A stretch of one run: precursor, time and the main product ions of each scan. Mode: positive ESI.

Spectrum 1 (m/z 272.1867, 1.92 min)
strong (>30%): 85.0294
medium (5-30%): 108.0893 114.9213 120.0842 142.9779 143.0287 205.0970 213.9265 254.0340 257.0735

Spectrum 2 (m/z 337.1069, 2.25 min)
strong (>30%): 337.1056
medium (5-30%): 85.0285 165.1279 181.0106 205.0664 247.1123 265.9784 277.1109 290.1788 315.1291

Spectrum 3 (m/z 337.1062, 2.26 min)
strong (>30%): 337.1072
medium (5-30%): 113.0264 140.9957 175.0869 189.0729 245.9985 317.1744 324.9620 335.1508 335.2262

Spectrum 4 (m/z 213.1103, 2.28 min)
strong (>30%): 213.1116
medium (5-30%): 84.9632 144.0022 170.0893 172.9559 185.0284 188.0313 190.0618
weak (<5%): 207.1578

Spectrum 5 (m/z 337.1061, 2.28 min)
strong (>30%): 337.1041
medium (5-30%): 79.0554 91.0554 164.9373 186.0443 191.0252 193.0998 215.1089 293.0819 327.8650

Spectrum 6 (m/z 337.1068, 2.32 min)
strong (>30%): 337.1044
medium (5-30%): 152.0694 159.0404 172.0204 178.1689 179.0725 236.8947 292.0291 318.3110 335.0643

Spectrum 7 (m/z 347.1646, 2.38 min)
strong (>30%): 212.1130 347.1632
medium (5-30%): 76.0197 137.0947 157.0157 195.1217 244.1422 245.1387 273.0392 275.0282

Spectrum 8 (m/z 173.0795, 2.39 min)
strong (>30%): 173.0787
medium (5-30%): 104.0105 130.0062 131.0369 131.9258 132.9619 149.9383 150.0141 151.9367 159.0827

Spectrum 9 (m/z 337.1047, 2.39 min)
strong (>30%): 337.1071
medium (5-30%): 124.0565 175.1093 176.1116 208.9727 264.9291 267.0469 286.9993 294.1501 335.2192

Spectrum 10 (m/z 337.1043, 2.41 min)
strong (>30%): 337.1063
medium (5-30%): 129.0555 137.9816 195.0073 239.0497 254.9661 263.0041 278.1346 334.9623 335.2000

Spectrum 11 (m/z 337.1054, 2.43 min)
strong (>30%): 337.1074
medium (5-30%): 223.0764 229.1248 252.9665 258.0607 287.0913 309.1024 335.0913 335.1499 335.2227

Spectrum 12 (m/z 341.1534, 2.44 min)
strong (>30%): 341.1535
medium (5-30%): 130.0637 227.0879 293.1029 307.0885 311.1771 319.0228 331.2172 339.1066 339.2275

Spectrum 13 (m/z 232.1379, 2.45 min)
strong (>30%): 232.1366
medium (5-30%): 128.1449 186.1318 215.1086
weak (<5%): 109.0972 166.9593 172.0024 175.0326 204.0029 216.1148

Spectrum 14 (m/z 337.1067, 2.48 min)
strong (>30%): 337.1050
medium (5-30%): 142.0269 155.0797 237.0505 242.0563 263.1796 281.9451 299.2103 308.9323 323.1502

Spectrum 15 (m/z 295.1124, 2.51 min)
strong (>30%): 134.0979 149.0441 192.0870 295.1118
medium (5-30%): 129.0180 145.0876 154.9461 158.0961 273.1202 293.1678

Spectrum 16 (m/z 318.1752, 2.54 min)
strong (>30%): 318.1750
medium (5-30%): 182.1555 240.1446 286.1500
weak (<5%): 209.0179 214.1821 227.0742 260.1327 271.3178 276.0129

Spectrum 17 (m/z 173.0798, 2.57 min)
strong (>30%): 173.0794
medium (5-30%): 81.0721 95.0876 97.1041 120.9835 148.0624 149.9442 150.0186 155.0965 158.1075

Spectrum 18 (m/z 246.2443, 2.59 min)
strong (>30%): 246.2458
medium (5-30%): 79.0539 112.9882 142.1230 179.1244 184.2054 211.0645 226.0045 229.7391
weak (<5%): 132.9704

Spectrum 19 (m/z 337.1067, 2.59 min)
strong (>30%): 337.1042
medium (5-30%): 123.1169 133.0616 135.0828 149.0175 180.9847 191.1402 254.0760 285.1258 335.1328

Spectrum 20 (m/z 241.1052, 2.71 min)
strong (>30%): 241.1080
medium (5-30%): 149.9881 153.0917 183.1046 187.0084 188.0652 197.0540 202.0847 212.0573 215.0265

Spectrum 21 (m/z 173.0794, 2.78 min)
strong (>30%): 150.0147 173.0793
medium (5-30%): 131.9295 131.9987 133.0110 133.0628 155.1069
weak (<5%): 149.9321

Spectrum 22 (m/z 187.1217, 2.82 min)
strong (>30%): 187.1206
medium (5-30%): 105.0437 109.1004 133.0241 143.0522 170.1277 173.1215 174.0802 175.1167 181.0211

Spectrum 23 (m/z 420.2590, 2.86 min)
strong (>30%): 420.2563
medium (5-30%): 145.1036 197.0518 199.1570 223.0912 259.0146 297.2225 331.2126 352.0744 393.4349

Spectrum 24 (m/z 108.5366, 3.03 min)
strong (>30%): 98.5114
medium (5-30%): 87.0043 96.0100 99.5169 106.4859 106.8747

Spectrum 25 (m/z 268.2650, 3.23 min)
strong (>30%): 268.2639
medium (5-30%): 85.1017 86.0601 93.0666 107.0480 132.0845 172.9998 179.0240 186.0069 235.1269

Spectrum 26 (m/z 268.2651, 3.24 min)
strong (>30%): 268.2634
medium (5-30%): 102.0931 109.1043 131.0051 136.0684 137.0487 210.0754 215.1642 235.0024 245.1542

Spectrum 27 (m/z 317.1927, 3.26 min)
strong (>30%): 133.0655 149.0612 214.1689 300.1986
medium (5-30%): 228.1733 254.1934 256.2656 272.1065 294.1315 300.7872

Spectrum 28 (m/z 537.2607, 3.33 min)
strong (>30%): 119.0857 123.0550 415.2120
medium (5-30%): 111.0453 120.0890 124.0603 135.0795 281.1396 282.1440 416.2130

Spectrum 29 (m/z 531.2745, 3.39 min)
strong (>30%): 119.0857
medium (5-30%): 118.0845 120.0871 133.0642 135.0807 263.1254 264.1333 397.2045 437.1908 531.2726

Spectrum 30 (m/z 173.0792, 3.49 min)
strong (>30%): 173.0789
medium (5-30%): 127.0180 131.9298 132.0069 133.9265 148.9754 149.0479 150.0141
weak (<5%): 127.0646

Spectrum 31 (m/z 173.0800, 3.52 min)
strong (>30%): 173.0796
medium (5-30%): 81.0705 112.9888 115.0756 127.0277 132.0046 143.0614 149.9353 150.0132 161.0100

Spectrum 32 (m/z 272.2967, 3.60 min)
strong (>30%): 272.2973
medium (5-30%): 139.0346 179.1436 185.0251 205.0652 206.0718 235.0754 245.1049 253.0790 265.1067

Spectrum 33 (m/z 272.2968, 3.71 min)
strong (>30%): 272.2968
medium (5-30%): 254.2819 270.1868
weak (<5%): 154.9393 187.1449 214.0766 235.2041 237.9872 240.1393 262.0097

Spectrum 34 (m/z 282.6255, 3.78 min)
strong (>30%): 118.9225 133.1040 136.9322 154.9425 190.9673 210.9698 215.9909 228.9763
medium (5-30%): 204.0211 252.0862

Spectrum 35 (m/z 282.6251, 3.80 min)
strong (>30%): 118.9219 136.9316 154.9408 172.9558 190.9638 228.9838 246.9902
medium (5-30%): 213.1637 249.0798 259.0725

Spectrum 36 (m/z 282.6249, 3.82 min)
strong (>30%): 136.9308 154.9404 228.9823
medium (5-30%): 95.0875 149.0989 172.9531 190.9628 231.0127 254.0917 263.1169

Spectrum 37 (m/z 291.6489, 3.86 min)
strong (>30%): 104.1067 184.0715 198.9686
medium (5-30%): 136.9324 154.9459 185.0767 216.9768 228.9826 240.1008 290.1488

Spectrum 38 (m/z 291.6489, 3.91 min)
strong (>30%): 104.1003 136.9303 172.9552 178.0499 184.0732 198.9736 228.9865 240.1020 252.9975 274.0413

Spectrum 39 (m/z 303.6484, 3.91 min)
strong (>30%): 86.0033 95.0886 159.0326 184.0665 198.2243 198.9716 228.9382 244.0320 263.0818 285.1919

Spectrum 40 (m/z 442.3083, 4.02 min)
strong (>30%): 132.0766 442.3128
medium (5-30%): 171.1187 184.0752 190.1650 208.0237 233.0200 343.0714 411.3255 423.3216

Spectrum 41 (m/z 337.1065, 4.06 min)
strong (>30%): 337.1062
medium (5-30%): 127.0683 133.0887 149.0204 158.9229 205.9535 228.9898 237.1057 272.0529 335.2182

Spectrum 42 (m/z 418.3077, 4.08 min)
strong (>30%): 132.0778 418.3076
medium (5-30%): 90.0573 266.0054 273.9314 331.2208 354.6707 367.1903 399.7789 408.7822

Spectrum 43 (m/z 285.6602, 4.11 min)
strong (>30%): 136.9303 174.9648 180.9575 184.0749 190.9633 216.9770 240.0838 254.8880 267.1190 277.1913

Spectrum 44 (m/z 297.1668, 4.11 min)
strong (>30%): 184.0776 228.9774 237.9878 255.0044 256.0001 283.9181 286.1554
medium (5-30%): 256.0402 270.9731 277.2229

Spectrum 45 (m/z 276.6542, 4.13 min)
strong (>30%): 85.1024 89.0591 136.9351 162.9514 165.1654 180.9601 184.0777 234.9869 256.0108 269.1761

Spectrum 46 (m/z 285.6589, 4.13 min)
strong (>30%): 104.1046 148.9668 184.0763 276.8639 277.1555
medium (5-30%): 86.0937 135.9151 153.0067 267.1212 268.2851

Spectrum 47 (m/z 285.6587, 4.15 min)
strong (>30%): 91.0531 110.1062 146.0873 200.1423 210.9685 228.9833 244.2594 277.1526 279.8883 282.8545

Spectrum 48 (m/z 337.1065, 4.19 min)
strong (>30%): 337.1091
medium (5-30%): 135.0036 180.9333 187.9058 191.0531 241.9860 276.0591 280.0795 335.2155 335.2627

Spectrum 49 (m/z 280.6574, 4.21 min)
strong (>30%): 85.8984 184.0760 220.9690 240.0973
medium (5-30%): 122.8849 184.9103 228.9777 240.0723 272.1416 279.1447

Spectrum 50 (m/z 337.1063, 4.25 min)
strong (>30%): 112.0598 141.8244 159.0647 192.8927 200.8484 203.9621 255.1905 291.1573 294.1733 329.0429

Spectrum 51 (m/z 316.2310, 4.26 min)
strong (>30%): 316.2320
medium (5-30%): 87.0428 134.0293 149.0581 167.0190 227.1815 261.8564 271.2281 288.2084 299.2106

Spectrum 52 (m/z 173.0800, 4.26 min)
strong (>30%): 150.0132 173.0783
medium (5-30%): 102.9727 131.9320 133.9242 137.9642 150.9976 153.0690 154.9445 169.9470

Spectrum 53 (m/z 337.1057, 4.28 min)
strong (>30%): 337.1074
medium (5-30%): 122.0343 157.0694 204.9405 209.0377 223.0133 224.0425 235.1696 299.0725 313.0478

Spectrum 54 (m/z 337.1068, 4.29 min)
strong (>30%): 337.1071
medium (5-30%): 125.0198 174.9897 207.9787 226.0204 237.1373 252.1172 287.9393 293.1709 335.1882

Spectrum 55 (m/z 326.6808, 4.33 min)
strong (>30%): 104.1068 240.1016 290.1636 310.3119
medium (5-30%): 158.0373 184.0733 216.9815 280.8203 281.1597 311.3118

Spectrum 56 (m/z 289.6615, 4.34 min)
strong (>30%): 111.1159 148.0924 164.1075 184.0759 240.1044 256.0036 267.1344 272.1977 273.2086 274.0167

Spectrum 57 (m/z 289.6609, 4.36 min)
strong (>30%): 104.1138 124.9981 167.0460 167.8161 201.0927 201.9306 206.9247 240.0953 256.0085 270.9668

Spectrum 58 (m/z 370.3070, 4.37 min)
strong (>30%): 132.0769 370.3053
medium (5-30%): 90.0528 184.0748 240.0961 289.9778 305.1316 326.6907 339.0061 353.7971

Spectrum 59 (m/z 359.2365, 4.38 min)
strong (>30%): 256.2096 359.2398
medium (5-30%): 130.0535 162.0225 240.0995 295.2670 341.2692 342.1504 342.1996 357.1488

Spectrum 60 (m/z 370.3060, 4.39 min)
strong (>30%): 132.0770 370.3081
medium (5-30%): 90.0542 114.0667 238.1473 256.2656 290.1366 290.1651 332.1332 368.1215

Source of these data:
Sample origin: Mus musculus
Mass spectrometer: Bruker impact HD (Q-TOF)
Study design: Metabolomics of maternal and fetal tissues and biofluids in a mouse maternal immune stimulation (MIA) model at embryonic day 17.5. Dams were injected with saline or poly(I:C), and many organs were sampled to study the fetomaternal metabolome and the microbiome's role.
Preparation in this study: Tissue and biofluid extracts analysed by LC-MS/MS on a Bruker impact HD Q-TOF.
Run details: material: maternal brain; time: embryonic day 17.5; treatment: poly(I:C) (maternal immune stimulation)
Project: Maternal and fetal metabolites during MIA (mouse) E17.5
